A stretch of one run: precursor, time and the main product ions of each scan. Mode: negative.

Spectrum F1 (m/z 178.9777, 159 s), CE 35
strong (>30%): 90.9978 134.9875
medium (5-30%): 178.9773 112.0280 55.0250 69.0820 87.8817

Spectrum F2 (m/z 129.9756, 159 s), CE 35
strong (>30%): 61.9881
weak (<5%): 76.0514 82.5723 105.5573 55.1218 105.3951

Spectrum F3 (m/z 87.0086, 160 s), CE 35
strong (>30%): 60.3504 64.6038 52.8808

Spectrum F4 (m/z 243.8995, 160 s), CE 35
strong (>30%): 61.9881
medium (5-30%): 197.9062 154.2093 126.9758 187.3181 200.7127 63.8436

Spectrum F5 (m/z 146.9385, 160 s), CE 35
strong (>30%): 61.9881

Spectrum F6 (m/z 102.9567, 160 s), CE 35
strong (>30%): 61.5789 90.7179 87.7756 90.3588

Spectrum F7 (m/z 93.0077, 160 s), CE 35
strong (>30%): 75.7617 73.1170

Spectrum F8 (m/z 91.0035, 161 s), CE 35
strong (>30%): 74.7377

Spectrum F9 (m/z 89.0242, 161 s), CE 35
strong (>30%): 89.0241
medium (5-30%): 59.0134 67.4741 57.3944 63.6275 62.6107 57.4704

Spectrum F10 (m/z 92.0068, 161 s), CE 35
strong (>30%): 83.9891 78.3831 55.1337 85.3112 75.2339 87.9798 70.8118

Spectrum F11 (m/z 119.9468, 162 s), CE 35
strong (>30%): 61.9881
medium (5-30%): 69.3652 75.9870 62.4020 77.0427 71.1101 62.5442 61.3778 76.7819 69.3672

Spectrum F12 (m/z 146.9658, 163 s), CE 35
strong (>30%): 61.9881

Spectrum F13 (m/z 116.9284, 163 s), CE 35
strong (>30%): 99.9255 116.9282
medium (5-30%): 73.0292
weak (<5%): 99.8885

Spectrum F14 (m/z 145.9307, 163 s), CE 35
strong (>30%): 61.9880 76.2384 50.6587 53.8348 128.7604 73.1613 59.8960

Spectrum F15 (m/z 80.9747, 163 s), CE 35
strong (>30%): 71.9281 56.3705 56.6570 51.9283

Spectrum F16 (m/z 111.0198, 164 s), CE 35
strong (>30%): 102.9916 108.0705 75.9182 66.0409

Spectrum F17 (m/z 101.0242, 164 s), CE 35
strong (>30%): 52.2132 54.5411 63.7091 93.3835

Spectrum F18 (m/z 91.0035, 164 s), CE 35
strong (>30%): 73.3716 72.4492 68.4521 62.3237 53.0424 82.9881 67.3060 57.1317 59.6430 76.8922

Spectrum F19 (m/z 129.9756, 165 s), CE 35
strong (>30%): 61.9881
weak (<5%): 65.4690 76.4711 58.5887 61.7949

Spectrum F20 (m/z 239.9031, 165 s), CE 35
strong (>30%): 128.5928 69.4512 76.8828 118.7099 235.1838 192.5435 59.5391 171.2429 81.0700

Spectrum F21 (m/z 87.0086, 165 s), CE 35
strong (>30%): 61.2015 67.3434 72.2323 54.5193

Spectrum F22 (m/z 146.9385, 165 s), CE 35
strong (>30%): 61.9881

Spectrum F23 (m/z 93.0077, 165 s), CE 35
strong (>30%): 52.4808 53.3713 66.7774 73.4465 56.3022 55.4539 73.9888 68.3950 51.1084 73.0647

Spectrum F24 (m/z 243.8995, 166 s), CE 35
strong (>30%): 61.9881
medium (5-30%): 197.9062 137.9991 214.8416 166.0015

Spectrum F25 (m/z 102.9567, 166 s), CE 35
strong (>30%): 87.4524 67.3923 51.0528

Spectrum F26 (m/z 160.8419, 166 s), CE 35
strong (>30%): 160.8414 149.9835 150.0034 53.0073 104.9857 63.0670 51.0664

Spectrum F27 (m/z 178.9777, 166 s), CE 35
strong (>30%): 134.9877 90.9978
medium (5-30%): 168.1922 82.9018 145.1604 81.0192 129.0906

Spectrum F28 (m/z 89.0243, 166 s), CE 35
strong (>30%): 89.0241
medium (5-30%): 59.0135 59.3867 68.6243 67.5940

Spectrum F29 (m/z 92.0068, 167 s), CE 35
strong (>30%): 50.9602 53.0800 53.0317 53.0786

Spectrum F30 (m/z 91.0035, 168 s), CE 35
strong (>30%): 68.2758 73.6308 87.3176 59.4566 74.5241 83.9995 56.0554

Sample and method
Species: Vibrio cholerae
Instrument: Thermo Fusion Orbitrap
Method: rp neg
Material: bacterial cells
Strain: N16961 background
Sample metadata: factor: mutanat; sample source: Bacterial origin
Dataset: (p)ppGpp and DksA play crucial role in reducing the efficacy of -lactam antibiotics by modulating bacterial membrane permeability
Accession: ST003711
